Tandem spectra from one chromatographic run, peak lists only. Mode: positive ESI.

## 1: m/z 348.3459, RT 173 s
top (>70%)	313.2770
high (30-70%)	331.2862 348.3457
mid (10-30%)	113.0600 239.2369
low (<10%)	57.0734 71.0871 81.0712 109.0999 133.0657

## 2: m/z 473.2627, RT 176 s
top (>70%)	473.2634
mid (10-30%)	59.0629
low (<10%)	116.9660 145.1020 146.1028 195.0362 237.0841 279.0926 293.0078 305.1843 306.1918 413.2267 456.2607

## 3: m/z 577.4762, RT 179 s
top (>70%)	532.2766
mid (10-30%)	119.0858
low (<10%)	120.0897 133.0649 263.1302 264.1317 397.2044 398.2061 412.1884 531.2758 559.4675 577.4817

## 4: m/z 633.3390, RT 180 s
top (>70%)	633.3460
mid (10-30%)	59.0628
low (<10%)	103.0857 120.0931 195.0349 353.2043 491.2067 513.1942 531.2789 532.2690 533.2781 534.2980 571.1744 573.2798 598.3998 615.1753

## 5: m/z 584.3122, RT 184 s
top (>70%)	539.2567 584.3115
mid (10-30%)	159.0789 195.0386 371.2256 483.1890 549.4477 567.4611
low (<10%)	196.0373 231.0798 253.1185 286.1310 299.1334 371.0589 372.0420 372.0497 373.1049 387.3536 566.0795 566.3784

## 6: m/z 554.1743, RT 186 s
top (>70%)	355.0704 371.1011
mid (10-30%)	223.0626 266.9987 281.0503 554.1748
low (<10%)	207.0333 297.0809 341.0202 419.1863 420.1811 537.1470

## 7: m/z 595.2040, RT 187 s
top (>70%)	560.4725
high (30-70%)	578.4824 595.2035
mid (10-30%)	420.3802 524.4422 542.4688 559.4697
low (<10%)	59.0614 59.0690 195.0366 279.2304 280.2387 297.2495 307.2650 315.2762 391.3661 401.1889 405.3785 406.3764 414.9504 450.3729 524.4665 541.4626 577.4696 577.4948

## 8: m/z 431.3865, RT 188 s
top (>70%)	195.0347 237.0813
high (30-70%)	244.1900
mid (10-30%)	116.9670 173.1362 208.1702 209.1532 228.1944
low (<10%)	81.0751 97.0987 107.0826 131.0861 137.0941 175.1517

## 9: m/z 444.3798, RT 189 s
top (>70%)	444.3773
high (30-70%)	59.0631
mid (10-30%)	347.3197
low (<10%)	165.0883 323.2266 399.2522 409.3687 427.3131

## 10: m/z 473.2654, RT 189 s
top (>70%)	473.2620
mid (10-30%)	59.0633 195.0339
low (<10%)	116.9666 145.9392 279.0905 420.3951

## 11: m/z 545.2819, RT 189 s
top (>70%)	435.1694
high (30-70%)	229.0027 545.2783
mid (10-30%)	183.0399 379.1033
low (<10%)	165.0302

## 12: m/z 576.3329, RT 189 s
top (>70%)	531.2722
high (30-70%)	576.3294
mid (10-30%)	119.0860 397.1989
low (<10%)	133.0641 263.1261 411.1786

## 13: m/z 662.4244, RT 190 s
top (>70%)	662.4200
high (30-70%)	161.1338 627.3824
mid (10-30%)	263.2348 403.2436
low (<10%)	145.1011 184.0780 201.1243 201.1383 203.1396 229.1183 239.1431 267.1423 269.2305 283.1401 301.1399 301.1588 329.1356 347.1321 347.1522 357.2365 357.2561 365.1577 367.2262 385.2498 421.2621

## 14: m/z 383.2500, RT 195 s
top (>70%)	323.2249
high (30-70%)	383.2545
mid (10-30%)	341.2359

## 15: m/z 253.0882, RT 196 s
top (>70%)	195.0359
high (30-70%)	116.9676
mid (10-30%)	59.0630
low (<10%)	134.9786 253.0892

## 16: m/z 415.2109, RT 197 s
top (>70%)	415.2108
mid (10-30%)	119.0841 303.0739 400.1534
low (<10%)	91.0559 155.0697 171.0059 195.0278 281.1308 301.1324

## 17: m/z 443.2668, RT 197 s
top (>70%)	323.2248
mid (10-30%)	309.2079 341.2365 383.2455 443.2704
low (<10%)	327.2234 383.2776 401.2571

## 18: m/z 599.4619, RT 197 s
top (>70%)	599.4614
high (30-70%)	219.1739 220.1772
mid (10-30%)	221.1812
low (<10%)	203.1423 526.3165 546.4886 546.5084 564.5067 581.4459 582.3843 597.5330

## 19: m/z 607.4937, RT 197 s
top (>70%)	323.2253 607.4944
mid (10-30%)	341.2374

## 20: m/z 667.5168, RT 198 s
top (>70%)	667.5165
high (30-70%)	323.2271 607.4949
mid (10-30%)	309.2081 341.2352 383.2478
low (<10%)	327.2226 625.5083 626.0894

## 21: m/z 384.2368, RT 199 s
top (>70%)	384.2374
mid (10-30%)	324.2281
low (<10%)	59.0569 117.0937 233.1731 288.9272 308.2232 309.2250 323.2230 323.2327 325.2397 327.1999 342.2393 343.1891 349.1919 367.2687 367.3534

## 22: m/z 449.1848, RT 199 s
top (>70%)	449.1838
high (30-70%)	243.0172 367.2834
mid (10-30%)	117.0104 147.0197 389.2574 431.8909
low (<10%)	207.0214 215.0776 407.2477 417.1544

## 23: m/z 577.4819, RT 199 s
top (>70%)	517.2539 577.4791
high (30-70%)	559.4702
mid (10-30%)	232.9809 449.3644 541.4548
low (<10%)	250.9978 279.2356 293.0091 383.3006 405.3849 413.3372 431.3632 473.3606 518.4359 535.2593 535.2935 536.2303 554.2335 559.4407 559.5139

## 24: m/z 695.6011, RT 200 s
top (>70%)	351.3079
high (30-70%)	695.5933
mid (10-30%)	217.0161 411.0474
low (<10%)	59.0635 184.0712 411.2519 635.4490 635.4709 636.4474 657.4573

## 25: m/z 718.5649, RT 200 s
top (>70%)	184.0722 524.3687 701.4555
high (30-70%)	139.0478
mid (10-30%)	219.1765 641.2863

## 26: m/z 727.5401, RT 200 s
top (>70%)	667.5131
high (30-70%)	323.2253 607.4940
mid (10-30%)	309.2086 383.2525 443.2667 727.5305
low (<10%)	327.2225 341.2343 383.2734

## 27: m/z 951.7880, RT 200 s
top (>70%)	667.5160
mid (10-30%)	607.4938 951.7999
low (<10%)	309.2068 323.2287 383.2502 891.7753

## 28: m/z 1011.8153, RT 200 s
top (>70%)	667.5157 1011.8080
mid (10-30%)	727.5497 951.7623 951.7869
low (<10%)	401.2533 415.2268 635.4677 727.4742

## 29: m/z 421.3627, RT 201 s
top (>70%)	421.3637
mid (10-30%)	169.0260 404.2450
low (<10%)	59.0657 113.0014 157.0222 172.9446 185.0798 186.0850 195.0326 256.9652 257.0031 275.2109 298.0025 300.9822 309.2131 314.0140 323.2049 323.2311 326.0431 330.1610 339.1987 341.2318 361.0406 362.2256 368.2456 404.1516 404.2237

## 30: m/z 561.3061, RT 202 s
top (>70%)	217.0186
mid (10-30%)	367.2786 561.3088
low (<10%)	195.0383 501.1863

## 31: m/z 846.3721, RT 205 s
top (>70%)	829.3493
high (30-70%)	846.3732
mid (10-30%)	551.2335
low (<10%)	279.1216 397.1987 561.2055 695.2682

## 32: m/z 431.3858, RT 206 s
top (>70%)	237.0834
high (30-70%)	195.0356
mid (10-30%)	116.9694
low (<10%)	59.0623 131.0822 161.0327 163.1477 173.1327 175.1491 193.1571 211.1713 227.1639 228.1983 244.1928 310.9837 312.3019 371.1528 396.3609

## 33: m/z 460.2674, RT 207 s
top (>70%)	460.2677
high (30-70%)	119.0856 415.2085
low (<10%)	107.0852 135.0827 281.1395 313.2801 323.2368 363.2944 363.3133 380.3394 397.2155 400.2065 402.3824 415.2482 425.3295 429.9724 443.2869

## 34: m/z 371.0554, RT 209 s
top (>70%)	195.0379 371.0544
high (30-70%)	59.0638 116.9666 310.9974
mid (10-30%)	184.8583 268.2586 268.9484 326.2892 329.0168 353.0390
low (<10%)	101.0615 232.9761 250.9969 268.2525 268.2776 268.9403 269.0016 311.0182 354.2327

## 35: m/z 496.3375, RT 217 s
top (>70%)	496.3377
mid (10-30%)	184.0717
low (<10%)	59.0649 89.0617 104.1078 124.9994 133.0861 258.1135 283.1742 283.1866 313.2698 461.4059 478.3211 478.3392 479.2445 479.4026

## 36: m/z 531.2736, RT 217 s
top (>70%)	531.2717
high (30-70%)	119.0848
mid (10-30%)	133.0648 397.2008
low (<10%)	135.0772 157.1037 195.0406 235.1446 243.0971 263.1282 307.1195 411.1703

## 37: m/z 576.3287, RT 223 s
top (>70%)	531.2715
high (30-70%)	119.0847
mid (10-30%)	263.1292 397.2117 496.4032 559.4669 576.3292
low (<10%)	133.0663 279.2420 397.1889 479.3894 479.4179 541.4604

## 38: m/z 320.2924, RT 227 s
top (>70%)	320.2923
mid (10-30%)	303.1469 303.2919
low (<10%)	98.9741 199.1720 200.0234 200.9687

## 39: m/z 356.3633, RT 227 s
top (>70%)	59.0630
high (30-70%)	356.3635
low (<10%)	161.0956 249.1832 253.1434 321.1718 339.2141 339.3592

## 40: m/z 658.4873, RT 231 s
top (>70%)	658.4875
high (30-70%)	177.0910
low (<10%)	133.0663 459.2462 459.2638 598.4171 641.3964 656.3718

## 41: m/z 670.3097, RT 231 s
top (>70%)	653.2746
high (30-70%)	597.2142
mid (10-30%)	653.3754 670.3098
low (<10%)	329.0927 541.1501 653.3503

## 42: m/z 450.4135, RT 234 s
top (>70%)	347.3156 433.2078
high (30-70%)	433.3824 450.4119
mid (10-30%)	59.0618 89.0605 151.0967 155.0708 173.0771 341.0537 389.1661 415.3620 433.3131 433.4097
low (<10%)	59.0776 71.0874 195.0303 195.0405 207.0308 217.1109 267.0003 267.0381 281.0563 415.2348 415.2506 432.3591 433.1554 433.2466

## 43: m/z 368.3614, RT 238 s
top (>70%)	351.2407
high (30-70%)	59.0639 101.0614
mid (10-30%)	149.0240 333.2058 333.2760 351.1880 351.2068 351.2748 351.3283
low (<10%)	59.0513 87.0543 102.0895 159.0694 159.1008 203.1198 221.0829 275.1824 307.9955 310.3157 333.2592

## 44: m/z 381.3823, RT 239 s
top (>70%)	381.3839
high (30-70%)	260.9547
mid (10-30%)	172.9446 195.0379 238.9999 240.9876 336.3166 346.2395 363.2276
low (<10%)	59.0619 59.0681 89.0631 154.9342 195.1253 200.9683 214.8801 216.9383 234.9973 252.0456 321.0046 321.0786 328.2273 339.1723 363.3286 363.3622 364.2599 364.2749 364.3132

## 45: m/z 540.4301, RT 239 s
top (>70%)	540.4372
mid (10-30%)	327.1982 523.4080
low (<10%)	89.0621 101.0628 133.0822 137.1320 157.1263 165.0919 177.1089 184.1669 191.1048 193.0863 195.0358 202.1124 209.1142 221.1339 253.0977 284.1829 327.2307 329.3135 334.7281 340.3273 372.9794 375.7620 389.2632 463.3751 523.3729

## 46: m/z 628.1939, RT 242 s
top (>70%)	355.0713 371.1013
high (30-70%)	628.1947
mid (10-30%)	223.0636 266.9980 281.0501 341.0189 429.0874 445.1173
low (<10%)	207.0333 297.0827 611.1803 611.3234

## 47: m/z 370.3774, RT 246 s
top (>70%)	59.0630 370.3796
high (30-70%)	325.3268
mid (10-30%)	325.2799 335.3090 353.2396 353.3424
low (<10%)	111.1201 123.1192 151.1545 195.0318 227.1290 290.3060 312.3323 316.1696 317.1717 317.3126 317.3252 319.1781 324.3170 328.0755 335.2386 352.3407 353.2061 353.2547 353.2804 353.3653

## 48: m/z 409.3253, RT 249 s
top (>70%)	149.0227
high (30-70%)	150.0263 392.2872
mid (10-30%)	167.0329
low (<10%)	71.0871 168.0363 262.1511 279.1576 280.1617 409.3265

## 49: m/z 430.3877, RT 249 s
top (>70%)	430.3866
mid (10-30%)	174.1480 297.2772
low (<10%)	98.0970 156.1374 311.2914 412.3784 413.3172

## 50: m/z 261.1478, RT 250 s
top (>70%)	98.9751
high (30-70%)	160.0012
mid (10-30%)	54.9868 99.9781 140.0000 141.0066 158.9953 201.0271 201.0507
low (<10%)	141.0473 159.0381 176.9970

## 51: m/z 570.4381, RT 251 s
top (>70%)	570.4433
high (30-70%)	177.0909
mid (10-30%)	371.2259 489.4707
low (<10%)	133.0655 133.0886 133.1018 255.2381 263.2398 371.2045 517.4573 517.4717 535.4631 553.4296 553.4990

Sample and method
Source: Homo sapiens
Treatment: aromatase inhibitor therapy
Method: positive mode
Clinical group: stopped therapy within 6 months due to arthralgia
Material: serum
Time: 3 months
Study: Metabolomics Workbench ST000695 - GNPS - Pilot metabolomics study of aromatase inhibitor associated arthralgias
